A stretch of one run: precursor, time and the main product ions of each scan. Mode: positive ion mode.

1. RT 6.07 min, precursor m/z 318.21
above 40% of base peak: 318.211. 10-40%: 60.045; 81.070; 107.086; 131.086; 199.132. below 10%: 95.086; 105.014; 105.070; 157.103; 174.973; 186.200; 233.280.

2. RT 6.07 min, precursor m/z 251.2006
above 40% of base peak: 67.055; 81.070; 95.086. 10-40%: 69.070; 79.055; 93.070; 107.086; 109.101; 121.101; 123.117; 135.117; 137.132; 145.101; 149.096; 163.112. below 10%: 55.055; 57.071; 73.047; 83.050; 83.086; 85.065; 91.058; 96.089; 97.102; 105.070; 119.086; 121.065; 131.086; 133.101; 135.081; 149.132; 159.117; 177.127; 191.179; 204.928; 251.200.

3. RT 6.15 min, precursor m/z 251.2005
above 40% of base peak: 67.055; 81.070; 95.086. 10-40%: 69.070; 79.055; 93.070; 107.086; 109.101; 121.101; 123.117; 135.117; 137.132; 145.101; 149.096; 149.133; 163.112. below 10%: 55.055; 57.070; 73.047; 83.050; 83.086; 85.065; 91.058; 97.065; 97.102; 105.070; 119.086; 125.096; 131.085; 133.101; 135.080; 159.116; 177.128; 181.122; 191.179; 251.201.

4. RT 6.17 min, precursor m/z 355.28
above 40% of base peak: 67.055; 69.071; 81.070; 83.086; 95.086; 109.101; 121.101. 10-40%: 55.055; 57.071; 79.055; 82.074; 93.070; 97.101; 105.070; 107.086; 111.117; 119.086; 123.117; 133.102; 135.117; 137.132; 147.117; 149.132; 161.132; 163.148; 175.149; 245.226; 254.248; 263.236; 308.900; 315.163. below 10%: 57.034; 71.086; 91.055; 96.089; 97.065.

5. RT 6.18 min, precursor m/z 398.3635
above 40% of base peak: 60.045. 10-40%: 81.070; 95.086; 144.138; 280.264. below 10%: 55.055; 56.050; 57.071; 67.055; 69.071; 71.086; 72.045; 74.061; 79.055; 83.086; 85.101; 90.056; 91.055; 93.070; 97.102; 100.113; 105.070; 107.086; 109.101; 119.086; 121.101; 123.117; 133.101; 135.117; 142.123; 147.117; 250.253; 262.253; 298.274.

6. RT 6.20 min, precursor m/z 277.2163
above 40% of base peak: 79.055; 93.070; 107.086; 121.101; 135.117. 10-40%: 55.055; 67.055; 69.070; 81.070; 83.086; 91.055; 95.086; 105.070; 109.101; 119.086; 133.101; 147.117; 149.132; 277.216. below 10%: 57.070; 94.073; 95.049; 97.065; 97.102; 117.070; 122.105; 123.117; 131.085; 136.120; 145.101; 157.101; 159.117; 161.132; 163.148; 171.116; 259.205.

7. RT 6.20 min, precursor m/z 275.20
above 40% of base peak: 81.070; 91.055; 93.070; 105.070; 119.086; 131.086; 133.101; 145.101; 147.117; 159.117; 215.179; 275.200. 10-40%: 55.055; 64.020; 67.055; 69.070; 79.055; 83.086; 95.086; 107.086; 109.101; 117.070; 121.065; 121.101; 135.081; 135.117; 161.133; 169.101; 173.132; 187.111; 187.148; 213.164; 216.183; 229.195; 239.179; 257.191.

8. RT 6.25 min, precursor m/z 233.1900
above 40% of base peak: 233.190. 10-40%: 217.159. below 10%: 57.071; 67.055; 69.070; 79.055; 81.070; 91.055; 93.070; 95.086; 105.070; 107.086; 109.101; 117.070; 119.086; 121.065; 121.101; 131.086; 133.101; 135.117; 145.101; 147.117; 149.096; 173.133; 187.149; 215.143; 215.179; 218.162.

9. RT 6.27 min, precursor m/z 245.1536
above 40% of base peak: 71.013; 119.086; 147.117. 10-40%: 105.070; 143.085; 173.132; 175.148; 199.148; 227.143; 245.154. below 10%: 55.055; 69.070; 81.070; 84.045; 85.029; 91.055; 93.070; 95.086; 103.039; 107.086; 120.089; 121.102; 133.101; 135.117; 145.101; 148.120; 157.101; 159.117; 161.132; 163.111; 171.081; 171.116; 176.152; 185.096; 209.133; 217.159.

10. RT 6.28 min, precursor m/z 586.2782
above 40% of base peak: 375.180; 451.212; 466.236. 10-40%: 360.157; 376.185; 435.201; 452.216; 467.236; 511.232; 526.258. below 10%: 81.070; 88.076; 95.086; 107.086; 109.102; 147.117; 175.148; 420.177; 527.260.

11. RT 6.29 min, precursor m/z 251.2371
above 40% of base peak: 81.070; 95.086; 109.101; 169.159. 10-40%: 55.055; 57.034; 57.071; 67.055; 69.071; 71.086; 83.086; 93.070; 97.101; 121.101; 135.117. below 10%: 68.058; 71.050; 73.047; 73.065; 79.055; 85.065; 91.058; 96.089; 99.081; 107.086; 110.105; 111.117; 123.117; 141.127; 149.133; 151.148; 170.162; 183.174; 229.075; 251.237.

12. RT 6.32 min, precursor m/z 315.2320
above 40% of base peak: 95.086; 107.086; 121.101; 135.117; 227.179; 255.210; 283.205. 10-40%: 69.070; 81.070; 93.070; 105.070; 109.101; 119.086; 123.117; 133.101; 145.101; 147.080; 147.117; 149.132; 159.117; 161.132; 167.106; 171.117; 173.132; 179.107; 185.133; 187.112; 193.122; 199.148; 213.163; 315.231. below 10%: 67.055; 131.086; 163.148; 165.091; 256.213.

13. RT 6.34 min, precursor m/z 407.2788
above 40% of base peak: 81.070; 93.070; 95.086; 107.086; 109.101; 121.101; 133.101; 135.117; 149.132; 191.179. 10-40%: 55.055; 57.071; 67.055; 69.034; 69.070; 79.055; 81.034; 83.086; 91.055; 95.049; 105.070; 109.065; 119.086; 123.117; 131.086; 137.132; 145.101; 147.117; 159.117; 161.133; 163.148; 173.133; 175.148; 187.148; 189.164; 407.276.

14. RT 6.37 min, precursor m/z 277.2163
above 40% of base peak: 79.055; 81.070; 93.070; 95.086; 107.086; 121.101; 135.117. 10-40%: 55.055; 67.055; 69.070; 83.086; 91.055; 105.070; 109.101; 111.081; 119.086; 133.101; 147.116; 149.132; 161.132; 277.216. below 10%: 55.019; 57.070; 71.086; 83.050; 95.050; 97.065; 97.101; 109.065; 123.117; 131.085; 145.101; 151.111; 163.111; 163.148; 171.117.

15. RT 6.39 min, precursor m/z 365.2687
above 40% of base peak: 67.055; 79.055; 81.070; 93.070; 95.086; 107.086; 121.101; 135.117. 10-40%: 55.055; 69.070; 83.086; 87.044; 91.055; 97.102; 105.070; 109.101; 119.086; 123.117; 131.085; 133.101; 145.101; 147.117; 149.132; 159.116; 161.132; 163.148; 304.265. below 10%: 57.070; 62.061; 83.049; 97.065; 117.070; 143.086; 173.132; 175.148; 305.268.

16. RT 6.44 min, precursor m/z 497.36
above 40% of base peak: 81.070; 95.086; 107.086; 109.101; 119.086; 121.101; 133.101; 135.117; 147.117; 159.117; 161.132; 163.148; 215.179; 497.362. 10-40%: 69.070; 83.086; 93.070; 105.070; 123.117; 137.133; 145.101; 149.132; 171.117; 173.133; 175.148; 187.148; 189.164; 199.149; 201.164; 203.179; 229.195; 239.180; 241.195; 243.211; 255.210; 437.341.

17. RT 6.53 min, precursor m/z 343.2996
above 40% of base peak: 81.070; 95.086; 107.086; 109.101; 121.101; 135.117. 10-40%: 55.055; 67.055; 69.070; 83.086; 85.065; 93.070; 105.070; 113.096; 119.086; 123.117; 133.101; 137.132; 145.101; 147.117; 149.132; 159.117; 161.132; 173.132; 175.148; 187.148; 189.164; 191.179; 201.164; 203.180; 229.195; 240.233; 325.287. below 10%: 57.071; 131.085; 215.180.

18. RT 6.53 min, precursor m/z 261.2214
above 40% of base peak: 67.055; 79.055; 81.070; 93.070; 95.086; 107.086; 109.101; 121.101; 135.117; 149.132; 243.211; 261.221. 10-40%: 55.055; 69.070; 83.086; 91.055; 105.070; 119.086; 123.117; 131.085; 133.101; 145.101; 147.117; 159.117; 161.132; 163.148; 173.133; 175.148; 177.163; 187.148; 201.164. below 10%: 57.071; 71.050; 85.065; 99.081; 117.070.

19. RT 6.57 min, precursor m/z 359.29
above 40% of base peak: 95.086; 107.086; 109.101; 121.101; 127.112; 133.101. 10-40%: 55.055; 60.045; 67.055; 69.070; 81.070; 83.086; 85.065; 93.070; 105.070; 113.096; 119.086; 123.117; 135.117; 137.096; 145.101; 147.117; 149.132; 159.117; 161.132; 163.148; 173.132; 175.148; 177.163; 187.148; 189.164; 203.179; 213.164; 215.179; 229.195; 231.174.

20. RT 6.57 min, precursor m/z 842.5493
above 40% of base peak: 100.112; 172.133; 182.117; 200.128; 210.149. 10-40%: 140.071; 228.159; 272.149; 300.180. below 10%: 154.122; 168.102; 173.136; 183.121; 200.164; 201.132; 211.152.

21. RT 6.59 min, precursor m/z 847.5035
above 40% of base peak: 521.284; 720.405; 847.504. 10-40%: 254.154; 493.253; 539.293; 592.436. below 10%: 67.920; 93.070; 100.132; 107.086; 119.086; 120.045; 178.907; 255.158; 294.133; 312.143; 312.197; 322.163; 335.150; 394.189; 412.252; 421.230; 449.263; 479.237; 511.267; 522.288; 540.297; 593.441; 620.357; 648.385; 666.474; 721.404; 745.376; 817.234.

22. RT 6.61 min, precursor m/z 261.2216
above 40% of base peak: 67.055; 79.055; 81.070; 93.070; 95.086; 107.086; 121.101; 131.086; 135.117; 145.101; 173.133; 243.211; 261.221. 10-40%: 55.055; 57.071; 69.071; 83.086; 85.065; 91.055; 97.065; 105.070; 109.101; 117.070; 119.086; 123.117; 133.101; 147.117; 149.133; 159.117; 161.133; 163.148; 175.148; 177.164; 187.148; 201.164; 217.195.

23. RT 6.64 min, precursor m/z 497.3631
above 40% of base peak: 81.071; 93.070; 95.086; 107.086; 109.102; 119.086; 121.102; 133.101; 135.117; 147.117; 149.133; 161.133; 163.148; 215.180. 10-40%: 67.055; 69.071; 83.086; 89.060; 105.070; 123.117; 137.133; 145.101; 159.117; 173.132; 175.148; 185.133; 187.148; 189.164; 201.164; 203.180; 227.180; 229.196; 239.180; 255.211; 437.341; 497.367.

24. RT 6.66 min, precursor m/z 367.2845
above 40% of base peak: 67.055; 81.071; 95.086; 109.102. 10-40%: 55.055; 69.034; 69.071; 79.055; 83.086; 87.045; 93.070; 97.102; 107.086; 119.086; 121.102; 123.117; 133.101; 135.117; 137.133; 147.117. below 10%: 57.071; 64.042; 71.086; 85.066; 86.061; 91.055; 96.089; 97.065; 99.081; 105.070; 111.081; 149.133; 161.133; 163.148; 175.148; 263.237.

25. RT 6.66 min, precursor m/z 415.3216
above 40% of base peak: 81.071; 95.086; 107.086; 109.102; 121.102; 133.101; 135.117; 147.117; 149.133; 159.117; 173.133; 177.128; 191.143; 205.159. 10-40%: 69.071; 83.086; 93.070; 105.070; 111.081; 119.086; 123.117; 135.081; 145.101; 161.133; 163.112; 163.148; 175.148; 177.164; 181.122; 187.148; 189.164; 195.138; 201.164; 209.154; 215.180; 397.308.

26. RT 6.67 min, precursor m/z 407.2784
above 40% of base peak: 67.055; 69.034; 81.070; 93.070; 95.086; 107.086; 109.102; 121.102; 135.117; 149.133. 10-40%: 55.055; 69.071; 79.055; 83.086; 89.060; 91.055; 105.070; 119.086; 123.117; 129.055; 131.086; 133.101; 145.101; 147.117; 159.117; 161.133; 163.148; 173.133; 175.148; 187.149; 189.164; 191.180; 201.164; 261.222; 347.256; 407.278.

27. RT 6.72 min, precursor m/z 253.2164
above 40% of base peak: 55.055; 67.055; 69.071; 81.070; 83.086; 95.086; 97.102; 109.102; 133.101; 217.196. 10-40%: 57.071; 71.086; 73.048; 93.055; 93.070; 97.065; 105.071; 107.086; 111.117; 119.086; 121.102; 123.117; 135.117; 137.133; 147.117; 161.133; 193.196. below 10%: 75.044; 79.055; 91.055; 99.081; 149.133; 155.975; 175.148; 191.179; 235.205.

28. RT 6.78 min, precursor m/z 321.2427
above 40% of base peak: 81.070; 93.070; 95.086; 107.086; 219.174. 10-40%: 55.018; 55.055; 57.034; 57.070; 67.055; 69.070; 79.055; 83.086; 91.055; 95.050; 97.101; 105.070; 107.049; 109.065; 109.101; 117.070; 119.086; 121.102; 123.081; 125.096; 131.085; 133.101; 135.117; 137.096; 145.101; 147.117; 149.096; 159.117; 173.132; 212.986; 275.201.

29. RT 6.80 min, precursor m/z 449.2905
above 40% of base peak: 145.029; 177.055. 10-40%: 178.058. below 10%: 81.070; 89.060; 95.086; 109.102; 117.034; 146.032.

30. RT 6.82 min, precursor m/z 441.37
above 40% of base peak: 81.070; 95.086; 109.102; 137.133. 10-40%: 55.055; 57.071; 60.045; 67.055; 69.070; 71.086; 82.074; 83.086; 93.070; 96.089; 97.102; 105.070; 107.086; 110.105; 119.086; 121.101; 123.117; 124.120; 133.101; 135.117; 138.136; 145.101; 147.117; 149.133; 159.117; 161.132; 163.148; 175.148; 191.179. below 10%: 125.096; 187.148; 189.164.

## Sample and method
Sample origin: Euphorbiaceae
Instrument: Q-Exactive Plus
Preparation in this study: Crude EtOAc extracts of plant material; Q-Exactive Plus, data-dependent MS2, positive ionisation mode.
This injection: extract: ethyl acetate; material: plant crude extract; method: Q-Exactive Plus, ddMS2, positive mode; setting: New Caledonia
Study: New Caledonian Euphorbiaceae part1
Accession: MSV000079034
